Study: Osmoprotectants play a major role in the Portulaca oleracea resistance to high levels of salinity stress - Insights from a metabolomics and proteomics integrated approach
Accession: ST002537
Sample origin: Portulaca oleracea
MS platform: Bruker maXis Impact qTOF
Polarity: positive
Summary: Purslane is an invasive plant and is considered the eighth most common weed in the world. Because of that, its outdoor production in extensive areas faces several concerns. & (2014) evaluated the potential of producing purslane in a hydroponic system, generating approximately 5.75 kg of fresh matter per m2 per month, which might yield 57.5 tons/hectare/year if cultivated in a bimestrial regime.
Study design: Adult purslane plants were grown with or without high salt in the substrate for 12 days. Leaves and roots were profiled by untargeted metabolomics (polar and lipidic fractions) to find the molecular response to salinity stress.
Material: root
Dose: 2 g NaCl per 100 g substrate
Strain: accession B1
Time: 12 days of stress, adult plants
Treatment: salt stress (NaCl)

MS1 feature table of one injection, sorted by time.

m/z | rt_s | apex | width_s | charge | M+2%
440.870 | 12 | 8.2e2 | 5 | - | -
471.795 | 12 | 1.0e3 | 8 | - | -
838.599 | 12 | 9.7e2 | 8 | - | -
867.619 | 14 | 7.6e2 | 7 | - | -
495.833 | 14 | 1.3e3 | 5 | - | -
492.881 | 14 | 8.4e2 | 6 | - | -
360.322 | 14 | 8.2e2 | 15 | - | -
839.098 | 15 | 9.0e2 | 4 | - | -
526.430 | 15 | 8.8e2 | 7 | - | -
943.987 | 16 | 1.1e3 | 13 | - | -
751.536 | 16 | 8.9e2 | 3 | - | -
345.136 | 17 | 8.7e2 | 13 | - | -
372.885 | 17 | 8.8e2 | 9 | - | -
294.880 | 17 | 7.6e2 | 3 | - | -
661.813 | 17 | 7.6e2 | 5 | - | -
495.831 | 18 | 9.1e2 | 2 | - | -
453.785 | 18 | 9.0e2 | 2 | - | -
452.393 | 18 | 8.5e2 | 5 | - | -
489.804 | 18 | 9.2e2 | 4 | - | -
604.837 | 18 | 9.0e2 | 4 | - | -
397.271 | 18 | 8.6e2 | 5 | - | -
461.363 | 19 | 7.8e2 | 10 | - | -
471.795 | 19 | 1.0e3 | 10 | - | -
406.331 | 20 | 8.1e2 | 4 | - | -
340.259 | 20 | 7.7e2 | 4 | - | -
327.008 | 20 | 1.3e3 | 47 | - | -
339.345 | 21 | 1.1e3 | 46 | - | -
954.682 | 21 | 9.7e2 | 7 | - | -
371.228 | 21 | 9.2e2 | 40 | - | -
300.930 | 21 | 7.6e2 | 4 | - | -
506.848 | 22 | 8.3e2 | 12 | - | -
512.416 | 22 | 7.8e2 | 5 | - | -
327.078 | 23 | 9.0e2 | 9 | - | -
359.317 | 23 | 7.8e2 | 11 | - | -
492.883 | 23 | 7.7e2 | 3 | - | -
489.807 | 24 | 1.0e3 | 4 | - | -
681.495 | 24 | 8.1e2 | 7 | - | -
372.885 | 25 | 9.8e2 | 30 | - | -
345.143 | 25 | 1.1e3 | 4 | - | -
306.894 | 26 | 8.2e2 | 11 | - | -
430.853 | 27 | 9.1e2 | 3 | - | -
378.900 | 28 | 1.2e3 | 43 | - | -
700.509 | 28 | 9.0e2 | 3 | - | -
693.492 | 28 | 7.4e2 | 4 | - | -
495.832 | 29 | 7.5e2 | 10 | - | -
440.871 | 29 | 8.0e2 | 17 | - | -
1012.722 | 30 | 7.8e2 | 4 | - | -
406.330 | 31 | 9.0e2 | 13 | - | -
810.081 | 31 | 8.7e2 | 11 | - | -
424.364 | 31 | 7.5e2 | 8 | - | -
305.282 | 32 | 9.0e2 | 3 | - | -
398.896 | 32 | 7.5e2 | 4 | - | -
490.861 | 32 | 9.9e2 | 6 | - | -
780.556 | 32 | 9.4e2 | 14 | - | -
896.640 | 33 | 8.4e2 | 15 | - | -
620.808 | 33 | 8.4e2 | 4 | - | -
362.865 | 33 | 8.4e2 | 7 | - | -
452.392 | 33 | 8.4e2 | 4 | - | -
340.258 | 34 | 7.5e2 | 3 | - | -
300.201 | 34 | 7.2e2 | 4 | - | -
360.324 | 35 | 7.6e2 | 13 | - | -
471.796 | 36 | 8.3e2 | 11 | - | -
397.271 | 36 | 1.1e3 | 22 | - | -
438.380 | 36 | 9.8e2 | 15 | - | -
700.841 | 37 | 1.2e3 | 16 | - | -
330.174 | 37 | 8.3e2 | 4 | - | -
345.138 | 37 | 8.2e2 | 5 | - | -
431.241 | 38 | 1.1e3 | 33 | - | -
509.850 | 38 | 1.1e3 | 7 | - | -
359.316 | 38 | 8.9e2 | 12 | - | -
954.684 | 38 | 8.6e2 | 4 | - | -
297.878 | 39 | 1.5e3 | 16 | - | -
308.193 | 39 | 9.9e2 | 11 | - | -
354.285 | 39 | 8.0e2 | 10 | - | -
345.143 | 40 | 1.1e3 | 13 | - | -
291.267 | 40 | 8.9e2 | 17 | - | -
300.929 | 40 | 8.8e2 | 5 | - | -
452.395 | 40 | 7.6e2 | 6 | - | -
495.833 | 41 | 9.4e2 | 9 | - | -
486.306 | 42 | 1.1e3 | 41 | - | -
372.320 | 42 | 1.0e3 | 31 | - | -
373.934 | 42 | 8.0e2 | 20 | - | -
490.860 | 43 | 1.1e3 | 8 | - | -
299.873 | 43 | 1.0e3 | 36 | - | -
422.304 | 43 | 8.5e2 | 4 | - | -
360.321 | 43 | 8.4e2 | 5 | - | -
440.871 | 43 | 1.0e3 | 7 | - | -
925.663 | 43 | 7.9e2 | 12 | - | -
362.867 | 43 | 7.3e2 | 4 | - | -
367.113 | 44 | 7.6e2 | 5 | - | -
294.878 | 44 | 1.0e3 | 12 | - | -
492.881 | 45 | 9.0e2 | 10 | - | -
751.536 | 45 | 8.1e2 | 14 | - | -
368.882 | 45 | 8.0e2 | 4 | - | -
287.237 | 45 | 8.0e2 | 7 | - | -
838.599 | 45 | 7.8e2 | 13 | - | -
468.389 | 46 | 9.5e2 | 14 | - | -
604.836 | 46 | 8.0e2 | 3 | - | -
353.267 | 48 | 1.1e3 | 53 | - | -
867.617 | 48 | 9.3e2 | 3 | - | -
461.364 | 48 | 8.4e2 | 6 | - | -
372.887 | 49 | 7.9e2 | 6 | - | -
438.379 | 49 | 7.8e2 | 12 | - | -
839.098 | 49 | 7.7e2 | 7 | - | -
431.242 | 50 | 1.2e3 | 5 | - | -
897.145 | 50 | 8.0e2 | 4 | - | -
306.894 | 51 | 1.1e3 | 15 | - | -
308.193 | 51 | 7.8e2 | 9 | - | -
327.079 | 51 | 7.6e2 | 17 | - | -
926.162 | 51 | 8.9e2 | 5 | - | -
359.315 | 51 | 8.8e2 | 11 | - | -
362.866 | 51 | 8.2e2 | 3 | - | -
363.312 | 51 | 7.4e2 | 3 | - | -
300.896 | 52 | 1.2e3 | 40 | - | -
506.856 | 52 | 9.4e2 | 3 | - | -
490.860 | 52 | 7.8e2 | 4 | - | -
954.683 | 52 | 9.1e2 | 10 | - | -
896.642 | 53 | 8.3e2 | 6 | - | -
719.856 | 54 | 9.0e2 | 8 | - | -
586.171 | 54 | 1.5e3 | 4 | 1 | -
482.179 | 54 | 1.3e3 | 3 | - | -
681.495 | 54 | 1.2e3 | 4 | - | -
955.185 | 54 | 8.2e2 | 5 | - | -
700.843 | 54 | 7.7e2 | 7 | - | -
657.244 | 55 | 1.4e3 | 3 | - | -
484.161 | 55 | 1.1e3 | 3 | - | -
452.169 | 55 | 9.3e2 | 2 | - | -
759.220 | 55 | 7.4e2 | 5 | - | -
298.108 | 55 | 1.6e3 | 5 | - | -
654.253 | 55 | 1.4e3 | 3 | - | -
422.125 | 55 | 1.2e3 | 4 | - | -
538.209 | 55 | 1.0e3 | 3 | - | -
809.290 | 55 | 1.0e3 | 3 | - | -
787.304 | 55 | 1.0e3 | 2 | - | -
518.198 | 55 | 9.5e2 | 2 | - | -
661.195 | 55 | 9.1e2 | 3 | - | -
371.227 | 55 | 8.7e2 | 11 | - | -
575.172 | 56 | 1.5e3 | 3 | - | -
681.237 | 56 | 1.5e3 | 4 | - | -
623.237 | 56 | 1.4e3 | 4 | - | -
315.156 | 56 | 1.4e3 | 6 | - | -
509.849 | 56 | 1.2e3 | 19 | - | -
576.180 | 56 | 1.1e3 | 3 | - | -
676.234 | 56 | 9.6e2 | 2 | - | -
643.257 | 56 | 8.6e2 | 2 | - | -
683.175 | 56 | 8.2e2 | 3 | - | -
421.148 | 56 | 1.4e3 | 7 | - | -
758.276 | 56 | 1.4e3 | 3 | - | -
352.898 | 56 | 1.3e3 | 2 | - | -
330.175 | 56 | 1.3e3 | 5 | - | -
346.131 | 56 | 1.3e3 | 4 | - | -
477.823 | 56 | 1.2e3 | 21 | - | -
637.188 | 56 | 1.2e3 | 2 | - | -
520.193 | 56 | 1.1e3 | 4 | - | -
449.170 | 56 | 1.1e3 | 4 | - | -
350.117 | 56 | 1.0e3 | 2 | - | -
740.264 | 56 | 1.0e3 | 2 | - | -
693.235 | 56 | 9.5e2 | 2 | - | -
360.179 | 56 | 9.1e2 | 2 | - | -
671.260 | 56 | 7.9e2 | 2 | - | -
677.245 | 57 | 1.6e3 | 3 | - | -
564.165 | 57 | 1.4e3 | 2 | - | -
414.125 | 57 | 1.3e3 | 5 | - | -
375.143 | 57 | 1.2e3 | 6 | - | -
511.213 | 57 | 1.0e3 | 4 | - | -
425.062 | 57 | 9.7e2 | 2 | - | -
774.272 | 57 | 8.6e2 | 3 | - | -
833.301 | 57 | 7.9e2 | 2 | - | -
483.175 | 57 | 7.3e2 | 4 | - | -
500.145 | 57 | 1.6e3 | 5 | - | -
510.211 | 57 | 1.5e3 | 4 | - | -
415.137 | 57 | 1.4e3 | 4 | - | -
621.193 | 57 | 1.4e3 | 3 | - | -
655.262 | 57 | 1.2e3 | 5 | - | -
493.168 | 57 | 1.1e3 | 4 | - | -
289.091 | 57 | 1.1e3 | 6 | - | -
477.116 | 57 | 1.0e3 | 2 | - | -
410.856 | 57 | 8.7e2 | 2 | - | -
609.225 | 57 | 8.5e2 | 2 | - | -
420.885 | 57 | 8.4e2 | 2 | - | -
362.927 | 57 | 8.4e2 | 2 | - | -
383.079 | 58 | 1.6e3 | 5 | - | -
417.153 | 58 | 1.4e3 | 4 | - | -
445.147 | 58 | 1.3e3 | 2 | - | -
305.017 | 58 | 1.3e3 | 3 | - | -
454.187 | 58 | 1.2e3 | 3 | - | -
481.197 | 58 | 1.2e3 | 7 | - | -
561.176 | 58 | 1.2e3 | 5 | - | -
353.064 | 58 | 1.1e3 | 3 | - | -
479.132 | 58 | 1.1e3 | 2 | - | -
311.129 | 58 | 7.6e2 | 6 | - | -
839.102 | 58 | 7.3e2 | 5 | - | -
385.091 | 58 | 1.2e3 | 4 | - | -
341.113 | 58 | 1.2e3 | 7 | - | -
305.084 | 58 | 1.1e3 | 2 | - | -
528.143 | 58 | 1.0e3 | 3 | - | -
512.167 | 58 | 1.0e3 | 4 | - | -
371.118 | 58 | 9.8e2 | 4 | - | -
336.930 | 58 | 9.5e2 | 11 | - | -
328.124 | 58 | 8.7e2 | 3 | - | -
490.281 | 58 | 8.4e2 | 3 | - | -
406.330 | 58 | 8.2e2 | 6 | - | -
356.150 | 58 | 7.9e2 | 4 | - | -
528.179 | 58 | 7.9e2 | 3 | - | -
426.228 | 58 | 7.6e2 | 3 | - | -
473.829 | 59 | 1.4e3 | 23 | - | -
326.160 | 59 | 1.3e3 | 4 | - | -
495.834 | 59 | 1.2e3 | 11 | - | -
389.122 | 59 | 1.0e3 | 3 | - | -
427.136 | 59 | 1.0e3 | 3 | - | -
349.115 | 59 | 7.9e2 | 4 | - | -
387.144 | 59 | 1.4e3 | 6 | - | -
445.182 | 59 | 1.3e3 | 3 | - | -
291.084 | 59 | 1.3e3 | 2 | - | -
351.142 | 59 | 9.6e2 | 3 | - | -
432.281 | 59 | 8.2e2 | 4 | - | -
425.157 | 60 | 1.4e3 | 3 | - | -
319.032 | 60 | 1.1e3 | 3 | - | -
523.864 | 60 | 1.1e3 | 72 | - | -
455.133 | 60 | 1.1e3 | 3 | - | -
720.192 | 60 | 8.4e2 | 6 | - | -
296.009 | 60 | 8.3e2 | 3 | - | -
401.158 | 60 | 1.5e3 | 5 | - | -
345.085 | 60 | 1.5e3 | 6 | - | -
328.154 | 60 | 1.4e3 | 2 | - | -
377.053 | 60 | 1.4e3 | 3 | - | -
381.130 | 60 | 1.3e3 | 4 | - | -
393.189 | 60 | 1.3e3 | 3 | - | -
411.142 | 60 | 1.2e3 | 5 | - | -
347.102 | 60 | 1.1e3 | 4 | - | -
321.088 | 60 | 1.1e3 | 5 | - | -
353.155 | 60 | 1.1e3 | 2 | - | -
486.165 | 60 | 1.0e3 | 6 | - | -
409.162 | 61 | 1.6e3 | 2 | - | -
358.164 | 61 | 1.4e3 | 3 | - | -
317.089 | 61 | 1.1e3 | 3 | - | -
322.915 | 61 | 1.1e3 | 14 | - | -
308.194 | 61 | 7.9e2 | 11 | - | -
295.153 | 61 | 9.3e2 | 6 | - | -
397.271 | 62 | 1.0e3 | 9 | - | -
427.172 | 62 | 9.6e2 | 3 | - | -
367.210 | 62 | 1.2e3 | 4 | - | -
352.957 | 62 | 8.4e2 | 2 | - | -
482.405 | 62 | 7.7e2 | 3 | - | -
311.222 | 63 | 9.6e2 | 2 | - | -
810.080 | 63 | 8.8e2 | 2 | - | -
330.175 | 63 | 8.4e2 | 5 | - | -
298.144 | 63 | 1.3e3 | 3 | - | -
838.598 | 63 | 9.8e2 | 12 | - | -
345.141 | 64 | 8.9e2 | 3 | - | -
506.850 | 65 | 8.5e2 | 6 | - | -
495.832 | 65 | 8.4e2 | 24 | - | -
438.380 | 65 | 8.0e2 | 12 | - | -
354.285 | 66 | 7.3e2 | 8 | - | -
291.196 | 66 | 1.3e3 | 12 | - | -
304.300 | 66 | 1.2e3 | 4 | - | -
310.209 | 66 | 1.2e3 | 3 | - | -
415.273 | 66 | 9.9e2 | 16 | - | -
356.908 | 67 | 1.3e3 | 7 | - | -
339.345 | 67 | 1.0e3 | 25 | - | -
335.165 | 68 | 1.2e3 | 2 | - | -
316.284 | 68 | 1.0e3 | 4 | - | -
478.323 | 68 | 1.0e3 | 3 | - | -
314.103 | 69 | 1.3e3 | 10 | - | -
296.302 | 69 | 8.5e2 | 4 | - | -
436.280 | 69 | 7.8e2 | 5 | - | -
867.619 | 69 | 1.0e3 | 12 | 2 | -
739.537 | 69 | 9.2e2 | 9 | - | -
345.139 | 69 | 7.8e2 | 6 | - | -
439.152 | 70 | 8.6e2 | 3 | - | -
321.316 | 70 | 7.7e2 | 5 | - | -
340.283 | 70 | 1.5e3 | 3 | - | -
486.306 | 70 | 1.0e3 | 20 | - | -
407.334 | 70 | 1.0e3 | 4 | - | -
720.189 | 70 | 8.7e2 | 4 | - | -
663.454 | 70 | 7.5e2 | 7 | - | -
299.872 | 71 | 8.8e2 | 11 | - | -
349.182 | 71 | 1.6e3 | 4 | - | -
343.295 | 71 | 1.3e3 | 4 | - | -
468.390 | 71 | 1.2e3 | 5 | - | -
333.203 | 71 | 9.9e2 | 4 | - | -
430.911 | 71 | 9.8e2 | 7 | 3 | -
331.186 | 72 | 1.3e3 | 3 | - | -
362.864 | 72 | 8.1e2 | 5 | - | -
512.417 | 72 | 7.5e2 | 4 | - | -
311.221 | 72 | 7.3e2 | 3 | - | -
506.850 | 73 | 8.5e2 | 2 | - | -
299.163 | 73 | 8.5e2 | 4 | - | -
306.894 | 75 | 9.8e2 | 16 | - | -
695.391 | 75 | 1.6e3 | 3 | 1 | -
681.494 | 76 | 8.1e2 | 24 | - | -
295.226 | 76 | 1.4e3 | 7 | - | -
317.209 | 76 | 1.3e3 | 5 | - | -
674.462 | 76 | 1.2e3 | 4 | 1 | -
432.280 | 76 | 7.8e2 | 4 | - | -
452.395 | 77 | 8.6e2 | 11 | - | -
337.201 | 77 | 1.1e3 | 4 | - | -
502.317 | 77 | 8.2e2 | 4 | - | -
751.537 | 77 | 7.7e2 | 7 | - | -
299.873 | 78 | 1.2e3 | 43 | - | -
867.622 | 78 | 1.1e3 | 3 | - | -
371.229 | 78 | 1.1e3 | 7 | - | -
373.934 | 78 | 1.0e3 | 11 | - | -
372.320 | 79 | 1.1e3 | 22 | - | -
838.598 | 79 | 1.1e3 | 9 | - | -
664.470 | 79 | 1.0e3 | 9 | - | -
353.267 | 79 | 9.9e2 | 16 | - | -
425.215 | 79 | 8.8e2 | 3 | - | -
532.382 | 79 | 8.5e2 | 2 | - | -
520.340 | 79 | 1.6e3 | 8 | - | -
430.912 | 79 | 1.1e3 | 10 | - | -
780.558 | 79 | 8.0e2 | 12 | - | -
926.166 | 80 | 1.1e3 | 6 | - | -
509.847 | 80 | 8.5e2 | 12 | - | -
468.390 | 80 | 7.9e2 | 8 | - | -
678.478 | 80 | 1.3e3 | 5 | - | -
635.453 | 80 | 1.2e3 | 5 | - | -
766.532 | 80 | 9.2e2 | 3 | - | -
377.327 | 80 | 8.3e2 | 17 | - | -
722.510 | 81 | 1.5e3 | 5 | 1 | -
809.578 | 81 | 9.3e2 | 17 | - | -
331.924 | 81 | 8.3e2 | 7 | - | -
508.858 | 81 | 8.3e2 | 4 | - | -
299.258 | 81 | 1.0e3 | 25 | - | -
458.270 | 81 | 9.0e2 | 5 | - | -
297.242 | 81 | 8.8e2 | 4 | - | -
461.364 | 81 | 8.3e2 | 7 | - | -
315.156 | 82 | 1.3e3 | 24 | - | -
319.225 | 82 | 9.7e2 | 7 | - | -
1521.974 | 82 | 1.0e3 | 26 | - | -
415.272 | 82 | 1.0e3 | 12 | - | -
642.804 | 82 | 7.6e2 | 4 | - | -
322.915 | 82 | 7.6e2 | 9 | - | -
590.427 | 83 | 1.6e3 | 4 | 1 | -
306.894 | 83 | 9.1e2 | 8 | - | -
455.312 | 83 | 8.6e2 | 8 | - | -
339.251 | 83 | 8.0e2 | 4 | - | -
471.797 | 83 | 1.1e3 | 7 | - | -
424.363 | 83 | 8.3e2 | 2 | - | -
758.883 | 83 | 8.0e2 | 7 | - | -
546.400 | 84 | 1.5e3 | 5 | - | -
360.323 | 84 | 9.7e2 | 5 | - | -
397.274 | 84 | 9.6e2 | 11 | - | -
359.317 | 84 | 8.3e2 | 28 | - | -
896.642 | 84 | 7.8e2 | 11 | - | -
362.866 | 84 | 7.7e2 | 12 | - | -
502.375 | 85 | 1.6e3 | 4 | - | -
352.322 | 85 | 8.1e2 | 3 | - | -
458.348 | 85 | 1.3e3 | 3 | - | -
496.340 | 85 | 1.3e3 | 6 | - | -
490.861 | 85 | 1.1e3 | 26 | - | -
700.844 | 86 | 1.1e3 | 17 | - | -
780.558 | 86 | 7.8e2 | 6 | - | -
926.164 | 86 | 7.5e2 | 5 | - | -
457.261 | 87 | 1.4e3 | 3 | - | -
377.268 | 87 | 1.3e3 | 5 | - | -
299.222 | 87 | 1.1e3 | 4 | - | -
506.849 | 87 | 8.1e2 | 13 | - | -
436.142 | 87 | 8.0e2 | 8 | - | -
489.808 | 87 | 7.6e2 | 8 | - | -
523.866 | 87 | 9.5e2 | 10 | - | -
376.270 | 87 | 9.4e2 | 3 | - | -
739.870 | 87 | 7.3e2 | 7 | - | -
600.420 | 88 | 9.4e2 | 5 | - | -
601.424 | 88 | 1.0e3 | 4 | - | -
492.884 | 88 | 8.0e2 | 13 | - | -
526.432 | 89 | 1.5e3 | 12 | - | -
369.384 | 89 | 1.2e3 | 4 | - | -
570.457 | 89 | 1.1e3 | 8 | - | -
424.365 | 89 | 8.0e2 | 7 | - | -
752.039 | 89 | 8.4e2 | 6 | - | -
337.309 | 90 | 1.0e3 | 3 | - | -
457.266 | 90 | 1.3e3 | 3 | - | -
510.356 | 90 | 1.2e3 | 7 | - | -
897.143 | 91 | 8.7e2 | 6 | - | -
867.619 | 91 | 7.8e2 | 5 | 2 | -
377.326 | 91 | 1.0e3 | 11 | - | -
781.057 | 91 | 7.3e2 | 4 | - | -
438.380 | 92 | 1.2e3 | 22 | - | -
984.203 | 92 | 1.0e3 | 10 | - | -
468.389 | 92 | 8.1e2 | 7 | - | -
407.335 | 92 | 8.0e2 | 5 | - | -
430.912 | 92 | 1.3e3 | 43 | - | -
363.312 | 92 | 1.1e3 | 10 | - | -
708.519 | 93 | 1.0e3 | 11 | - | -
797.578 | 93 | 7.7e2 | 12 | - | -
661.813 | 93 | 7.3e2 | 6 | - | -
330.175 | 93 | 9.3e2 | 11 | - | -
297.878 | 94 | 1.6e3 | 27 | - | -
406.329 | 94 | 7.7e2 | 4 | - | -
313.851 | 94 | 7.4e2 | 7 | - | -
378.901 | 94 | 1.0e3 | 36 | - | -
319.285 | 94 | 9.3e2 | 4 | - | -
739.536 | 94 | 7.4e2 | 4 | - | -
369.240 | 94 | 1.4e3 | 3 | - | -
604.530 | 94 | 1.4e3 | 6 | - | -
605.534 | 94 | 1.0e3 | 4 | - | -
664.468 | 94 | 9.8e2 | 3 | - | -
518.369 | 95 | 1.3e3 | 4 | - | -
523.324 | 95 | 7.7e2 | 3 | - | -
